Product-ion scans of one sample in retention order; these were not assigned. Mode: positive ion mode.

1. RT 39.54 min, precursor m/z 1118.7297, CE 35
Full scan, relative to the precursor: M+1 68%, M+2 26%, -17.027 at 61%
strong (>30%): 609.342 833.519 910.772
medium (5-30%): 345.327 989.682

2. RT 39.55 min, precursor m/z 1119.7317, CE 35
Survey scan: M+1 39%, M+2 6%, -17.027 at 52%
strong (>30%): 335.068 779.969 813.096 845.087 957.068 962.857 963.851 1059.751 1062.099 1091.793
medium (5-30%): 405.653 601.988 609.475 691.104 783.218 900.546 999.771 1057.539 1067.403 1101.635

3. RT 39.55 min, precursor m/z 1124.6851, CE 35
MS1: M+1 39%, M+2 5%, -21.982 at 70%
strong (>30%): 1065.637 1066.630
medium (5-30%): 995.691 1105.798 1106.612
weak (<5%): 994.683 1038.623 1096.602

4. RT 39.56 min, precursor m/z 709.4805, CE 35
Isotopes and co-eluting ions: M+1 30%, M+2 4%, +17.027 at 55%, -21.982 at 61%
strong (>30%): 597.556
medium (5-30%): 541.380 596.843
weak (<5%): 299.187 471.253 523.442 673.090 691.423

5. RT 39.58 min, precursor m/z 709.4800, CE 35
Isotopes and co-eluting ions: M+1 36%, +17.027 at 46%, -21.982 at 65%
strong (>30%): 597.454
medium (5-30%): 596.638 611.376
weak (<5%): 299.252 467.488 523.506 595.543 673.719

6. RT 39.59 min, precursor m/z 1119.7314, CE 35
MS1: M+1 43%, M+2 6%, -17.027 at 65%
strong (>30%): 558.663 611.432 785.354 806.365 896.705 957.419 1008.830 1015.148 1071.435 1093.141
medium (5-30%): 361.164 648.447 672.512 786.790 849.786 930.508 992.606 1061.611 1074.634 1086.950 1089.674

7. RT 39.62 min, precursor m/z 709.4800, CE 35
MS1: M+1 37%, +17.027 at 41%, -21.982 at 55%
strong (>30%): 597.477
medium (5-30%): 611.544 691.431
weak (<5%): 299.231 317.318 453.307 677.295

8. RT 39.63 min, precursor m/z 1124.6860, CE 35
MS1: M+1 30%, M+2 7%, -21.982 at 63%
strong (>30%): 1065.654 1066.614
medium (5-30%): 994.719 995.562 1105.596 1106.634
weak (<5%): 864.478 1038.581 1067.589 1095.678 1096.606

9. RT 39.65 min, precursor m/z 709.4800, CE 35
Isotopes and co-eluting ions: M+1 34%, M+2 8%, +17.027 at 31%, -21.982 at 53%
strong (>30%): 597.411
medium (5-30%): 611.158 691.436
weak (<5%): 317.270 397.058 471.146 541.477 579.366

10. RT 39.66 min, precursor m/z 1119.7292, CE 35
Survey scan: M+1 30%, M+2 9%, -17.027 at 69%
strong (>30%): 810.502 828.525 829.917 849.550 989.974 1077.082 1089.974 1091.682
medium (5-30%): 529.274 609.772 642.563 722.237 777.245 883.725 1008.027 1029.267 1073.618

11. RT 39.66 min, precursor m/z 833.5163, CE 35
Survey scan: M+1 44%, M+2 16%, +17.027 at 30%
strong (>30%): 573.390 809.751
medium (5-30%): 317.258 424.177 489.256 553.182 554.105 590.209 595.210 602.485 671.336 679.147 688.994 721.583 731.227 744.916 745.653 758.769 759.959 801.569 810.521 815.665
weak (<5%): 313.317 451.529 660.331 665.525 703.459 812.079

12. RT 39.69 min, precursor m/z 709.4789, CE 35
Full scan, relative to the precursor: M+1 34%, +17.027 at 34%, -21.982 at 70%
strong (>30%): 597.516
weak (<5%): 453.103 611.384 691.381

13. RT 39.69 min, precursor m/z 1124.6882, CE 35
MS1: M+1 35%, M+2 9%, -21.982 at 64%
strong (>30%): 1065.617 1066.617
medium (5-30%): 995.580 1105.755 1106.648
weak (<5%): 994.527 1038.612 1096.716

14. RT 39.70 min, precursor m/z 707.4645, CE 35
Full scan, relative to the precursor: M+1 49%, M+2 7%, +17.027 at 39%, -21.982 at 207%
strong (>30%): 595.553
medium (5-30%): 573.645 609.533 613.777
weak (<5%): 273.077 301.061 352.397 497.682 499.432 503.540 539.606 549.339 559.596 577.660 605.007 689.176

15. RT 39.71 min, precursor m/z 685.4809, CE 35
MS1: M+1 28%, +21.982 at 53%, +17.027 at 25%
strong (>30%): 317.231 573.468 575.071
medium (5-30%): 195.140 326.012 331.412 388.240 393.469 441.379 447.431 473.473 556.869 569.368 587.066 587.785 590.368 605.528 653.177 653.783 667.347 668.382
weak (<5%): 262.203 302.734 391.198 411.837 427.709 429.284

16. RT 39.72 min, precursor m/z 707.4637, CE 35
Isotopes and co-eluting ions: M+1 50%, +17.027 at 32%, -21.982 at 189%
strong (>30%): 595.543
weak (<5%): 539.573 577.554 609.257 613.626 689.414

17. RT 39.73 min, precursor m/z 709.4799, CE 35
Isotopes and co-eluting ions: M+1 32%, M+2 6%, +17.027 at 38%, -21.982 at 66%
strong (>30%): 597.481
medium (5-30%): 611.480 691.431
weak (<5%): 317.248 453.358 575.605 579.434 615.944

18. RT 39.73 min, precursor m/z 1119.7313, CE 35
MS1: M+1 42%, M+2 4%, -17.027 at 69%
strong (>30%): 602.432 777.382 855.990 863.562 895.458 939.165 962.843 988.420 1057.810 1083.406 1101.587
medium (5-30%): 650.334 1091.482

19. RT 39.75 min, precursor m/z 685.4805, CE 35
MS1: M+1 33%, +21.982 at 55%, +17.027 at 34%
strong (>30%): 393.472 573.247
medium (5-30%): 313.379 317.237 357.948 373.185 464.791 467.146 472.711 473.472 476.223 491.326 587.445 588.053 601.105 605.496 611.436 621.051
weak (<5%): 342.010 409.449

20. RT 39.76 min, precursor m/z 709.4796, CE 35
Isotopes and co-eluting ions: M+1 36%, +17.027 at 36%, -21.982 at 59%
strong (>30%): 597.566
weak (<5%): 579.255 691.435

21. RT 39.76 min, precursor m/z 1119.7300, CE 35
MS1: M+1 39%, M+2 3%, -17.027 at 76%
strong (>30%): 669.596 810.814 834.970 1056.955 1091.557
medium (5-30%): 1073.902

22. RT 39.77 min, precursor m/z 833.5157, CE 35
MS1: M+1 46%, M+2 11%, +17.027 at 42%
strong (>30%): 317.304 573.501 809.532 810.498
medium (5-30%): 509.227 555.033 576.789 589.440 685.415 686.161 687.945 695.238 702.560 710.889 721.462 724.042 745.358 760.232 768.274 778.439 793.073 796.405 800.955 808.349 811.373 813.352 814.860 815.709

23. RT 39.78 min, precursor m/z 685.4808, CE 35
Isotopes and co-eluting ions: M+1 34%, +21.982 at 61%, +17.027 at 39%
strong (>30%): 335.073 448.165 573.148 587.357 666.964
medium (5-30%): 223.136 233.216 265.289 293.055 317.298 333.391 404.216 440.775 471.002 487.400 489.553 555.154 573.839 641.394 649.869

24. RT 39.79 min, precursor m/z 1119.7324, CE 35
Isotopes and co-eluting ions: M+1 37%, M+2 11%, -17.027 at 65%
strong (>30%): 736.173 777.263 1007.720 1087.092 1091.348 1103.983
medium (5-30%): 374.143 468.325 506.220 631.515 668.246 691.370 749.371 990.831 1008.463 1073.744 1075.852 1089.550 1101.584

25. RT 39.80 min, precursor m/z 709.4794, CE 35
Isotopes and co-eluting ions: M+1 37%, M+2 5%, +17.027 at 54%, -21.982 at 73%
strong (>30%): 597.535
medium (5-30%): 596.723
weak (<5%): 299.211 397.281 510.311 519.618 523.286 611.591

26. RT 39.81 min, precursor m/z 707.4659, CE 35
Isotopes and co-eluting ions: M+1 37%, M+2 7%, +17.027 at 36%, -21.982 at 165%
strong (>30%): 595.542
medium (5-30%): 577.481 609.468
weak (<5%): 297.366 391.137 451.263 467.296 509.451 521.501 539.182 573.456 613.212 675.411 689.418

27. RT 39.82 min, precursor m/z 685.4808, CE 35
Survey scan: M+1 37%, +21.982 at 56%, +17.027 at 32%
strong (>30%): 573.434 587.413 605.688
medium (5-30%): 211.065 235.149 317.181 429.302 442.079 473.128 487.126 499.571 555.256 592.367 626.849 638.076 642.169 657.591 666.493 667.480
weak (<5%): 407.203 561.160 569.584 611.559 624.476

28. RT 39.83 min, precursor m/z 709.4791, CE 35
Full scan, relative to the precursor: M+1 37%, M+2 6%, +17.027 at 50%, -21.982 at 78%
strong (>30%): 597.528
medium (5-30%): 596.482
weak (<5%): 317.349 397.210 611.441 691.352

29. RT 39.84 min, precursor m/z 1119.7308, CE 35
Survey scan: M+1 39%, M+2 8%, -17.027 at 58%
strong (>30%): 948.535 957.241 1009.129 1087.282
medium (5-30%): 412.221 588.641 663.266 669.663 767.783 913.441 930.281 1000.555 1055.898 1073.768 1092.710

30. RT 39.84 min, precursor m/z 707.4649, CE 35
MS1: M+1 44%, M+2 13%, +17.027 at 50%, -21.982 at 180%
strong (>30%): 595.501
medium (5-30%): 613.508
weak (<5%): 521.409 539.514 577.525 609.438 675.500 689.288

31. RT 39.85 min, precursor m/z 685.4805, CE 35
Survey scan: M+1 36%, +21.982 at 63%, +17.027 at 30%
strong (>30%): 518.341 573.322 587.285 605.491
medium (5-30%): 242.957 263.195 373.308 438.827 449.064 464.484 475.530 476.186 483.419 555.589 626.453 641.315 642.811 662.577 667.357 668.018
weak (<5%): 283.175 306.936 371.433 425.334

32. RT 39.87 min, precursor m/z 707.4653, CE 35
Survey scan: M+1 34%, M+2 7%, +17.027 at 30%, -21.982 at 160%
strong (>30%): 595.553
medium (5-30%): 609.193 613.575
weak (<5%): 451.154 521.281 573.330 577.672 689.335

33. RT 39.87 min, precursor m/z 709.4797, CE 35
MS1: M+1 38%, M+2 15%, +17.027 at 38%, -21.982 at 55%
strong (>30%): 597.446
weak (<5%): 317.159 579.545 611.518 691.577

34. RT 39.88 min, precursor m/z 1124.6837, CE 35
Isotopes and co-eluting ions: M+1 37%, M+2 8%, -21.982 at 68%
strong (>30%): 1065.657 1066.613
medium (5-30%): 995.727 1105.758 1106.642
weak (<5%): 864.473 994.511 1038.694 1067.647 1096.714

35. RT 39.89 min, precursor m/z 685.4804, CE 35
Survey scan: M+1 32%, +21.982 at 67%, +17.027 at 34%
strong (>30%): 317.304 573.499
medium (5-30%): 306.326 330.197 342.145 415.367 429.077 450.118 509.599 536.486 556.339 587.278 593.980 605.778 606.849 637.231 642.184 667.518 668.502

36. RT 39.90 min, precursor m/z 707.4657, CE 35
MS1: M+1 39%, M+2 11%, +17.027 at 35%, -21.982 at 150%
strong (>30%): 595.526
medium (5-30%): 573.320 594.884 609.588 689.530
weak (<5%): 279.243 503.318 521.621 553.292 613.438 675.433

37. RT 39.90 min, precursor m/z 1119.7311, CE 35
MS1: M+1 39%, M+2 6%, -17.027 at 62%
strong (>30%): 667.621 784.658 798.633 881.899 885.554 930.406 970.217 1009.757 1061.122 1101.762
medium (5-30%): 794.216 957.357 990.527

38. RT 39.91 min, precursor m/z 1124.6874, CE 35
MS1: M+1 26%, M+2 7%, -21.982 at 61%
strong (>30%): 1065.671 1066.645
medium (5-30%): 995.649 1105.771 1106.612
weak (<5%): 994.649 1038.713 1067.607 1096.635

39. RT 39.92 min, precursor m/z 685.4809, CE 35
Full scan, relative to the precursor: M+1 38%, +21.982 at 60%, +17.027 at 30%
strong (>30%): 573.412 587.498 667.324
medium (5-30%): 293.701 329.191 337.320 341.066 373.118 405.141 415.006 555.207 586.820 591.485 605.871 606.565 611.056 635.409 653.290 676.391
weak (<5%): 436.809

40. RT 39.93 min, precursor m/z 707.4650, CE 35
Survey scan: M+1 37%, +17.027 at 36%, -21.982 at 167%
strong (>30%): 595.523
medium (5-30%): 613.589
weak (<5%): 521.224 539.428 577.404 689.343

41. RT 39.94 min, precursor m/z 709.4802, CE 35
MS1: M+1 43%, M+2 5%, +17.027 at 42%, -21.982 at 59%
strong (>30%): 597.480
medium (5-30%): 596.849
weak (<5%): 611.465 691.208

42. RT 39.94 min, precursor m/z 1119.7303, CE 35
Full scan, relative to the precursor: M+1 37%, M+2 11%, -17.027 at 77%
strong (>30%): 489.967 633.280 877.620 910.650 957.357 1008.564 1075.644 1101.598
medium (5-30%): 663.722 793.419 811.967 816.711 880.561 906.198 920.429 979.745

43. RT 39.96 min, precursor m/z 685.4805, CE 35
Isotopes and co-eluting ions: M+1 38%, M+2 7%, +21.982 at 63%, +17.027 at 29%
strong (>30%): 476.993 573.416 587.199 667.472
medium (5-30%): 397.340 415.153 473.306 587.955 627.810 630.637 649.105 666.769
weak (<5%): 317.710 452.985 570.835

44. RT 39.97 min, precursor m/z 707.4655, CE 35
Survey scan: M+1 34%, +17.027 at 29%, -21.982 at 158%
strong (>30%): 595.480
medium (5-30%): 613.655
weak (<5%): 429.164 447.176 539.468 559.600 573.464 577.601 591.344 609.480 689.504

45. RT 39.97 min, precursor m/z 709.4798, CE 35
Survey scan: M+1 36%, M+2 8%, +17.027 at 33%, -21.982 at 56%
strong (>30%): 597.535
medium (5-30%): 596.806
weak (<5%): 575.414 611.421 691.448

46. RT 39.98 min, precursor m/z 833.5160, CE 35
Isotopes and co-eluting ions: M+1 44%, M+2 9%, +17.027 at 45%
strong (>30%): 317.174 553.633 573.467 681.331 688.082 702.475 721.372 758.721 759.322 800.970 808.223 809.252 810.223 815.547 816.498
medium (5-30%): 373.367 419.395 507.366 523.300 577.090 694.841 703.589 720.523 724.578 735.029 751.552 788.440 801.580

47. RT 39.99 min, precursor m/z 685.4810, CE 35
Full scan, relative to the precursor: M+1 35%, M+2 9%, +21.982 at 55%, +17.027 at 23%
strong (>30%): 425.391 573.388 587.361 667.310
medium (5-30%): 275.249 279.003 331.202 348.895 405.045 423.187 465.316 479.239 524.293 585.502 605.677 615.199 640.758

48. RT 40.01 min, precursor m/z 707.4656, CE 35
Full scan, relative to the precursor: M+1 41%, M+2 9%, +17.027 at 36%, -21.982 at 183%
strong (>30%): 595.441
medium (5-30%): 539.458 577.454 689.322
weak (<5%): 451.394 469.461 573.617 609.459 613.484 675.200

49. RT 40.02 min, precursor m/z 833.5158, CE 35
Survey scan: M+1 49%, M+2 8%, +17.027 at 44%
strong (>30%): 317.279 573.352 809.378
medium (5-30%): 277.267 297.334 455.863 577.276 591.445 605.167 608.477 686.490 702.299 744.315 745.563 752.092 758.715 759.420 775.068 801.992 808.463 810.215 810.991 815.549 817.564 824.264
weak (<5%): 614.766 720.398 748.640

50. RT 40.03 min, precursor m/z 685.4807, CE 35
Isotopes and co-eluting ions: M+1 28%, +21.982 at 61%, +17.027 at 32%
strong (>30%): 573.579 587.563 605.532 611.351 667.221
medium (5-30%): 261.210 299.324 313.048 331.246 429.183 429.976 433.372 471.453 475.286 491.287 513.329 626.657 635.077 653.641
weak (<5%): 437.255 501.316 571.561

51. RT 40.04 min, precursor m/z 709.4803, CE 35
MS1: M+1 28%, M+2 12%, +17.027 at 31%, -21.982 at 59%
strong (>30%): 597.494
weak (<5%): 317.315 611.457 691.364

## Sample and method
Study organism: Brassica oleracea var. capitata
Instrument: LTQ-FT (Thermo Fisher Scientific)
Run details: organism: Brassica oleracea var. capitata; tissue: leaf; cultivar: K7-705
Dataset: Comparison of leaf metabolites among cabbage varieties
